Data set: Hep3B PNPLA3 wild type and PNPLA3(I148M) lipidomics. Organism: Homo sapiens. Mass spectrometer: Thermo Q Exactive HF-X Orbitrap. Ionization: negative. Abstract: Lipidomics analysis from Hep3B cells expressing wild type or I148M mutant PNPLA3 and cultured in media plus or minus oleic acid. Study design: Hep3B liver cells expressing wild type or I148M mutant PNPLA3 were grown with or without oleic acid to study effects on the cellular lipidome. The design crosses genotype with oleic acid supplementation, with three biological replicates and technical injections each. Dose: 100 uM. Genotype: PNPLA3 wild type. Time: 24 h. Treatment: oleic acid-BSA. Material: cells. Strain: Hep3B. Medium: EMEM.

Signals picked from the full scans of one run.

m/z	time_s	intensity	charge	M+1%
803.564	876	5.0e4	-	-
854.592	876	4.0e4	-	-
776.545	877	1.5e5	1	53
244.985	877	1.4e5	-	-
1030.553	877	7.7e4	1	66
894.626	877	7.2e4	-	-
1617.251	877	3.9e4	-	-
761.517	877	3.8e4	-	-
764.559	878	1.1e5	1	59
708.615	878	7.7e4	1	50
214.472	878	7.2e4	-	-
682.599	878	4.4e4	-	-
673.482	879	1.3e5	-	-
776.602	879	8.6e4	-	-
959.603	879	4.3e4	1	66
295.228	879	4.2e4	-	-
897.632	880	3.0e5	-	-
862.558	880	2.2e5	1	53
1164.762	880	1.9e5	1	57
892.606	880	1.2e5	1	61
737.580	880	8.0e4	-	-
699.497	880	5.3e4	-	-
750.586	880	4.8e4	-	-
930.546	880	4.3e4	-	-
668.585	880	4.0e4	-	-
848.597	880	3.9e4	-	-
895.631	880	3.7e4	-	-
864.573	880	1.0e5	1	47
650.573	880	5.9e4	-	-
718.563	880	4.3e4	-	-
1033.608	880	3.9e4	-	-
716.524	880	3.8e4	-	-
898.635	882	1.7e5	1	32
1423.827	882	1.1e5	1	79
965.620	882	9.0e4	1	48
1309.836	882	5.7e4	1	83
1322.329	882	5.0e4	1	124
769.622	883	1.7e5	1	49
401.083	883	4.3e4	-	-
645.449	883	3.8e4	-	-
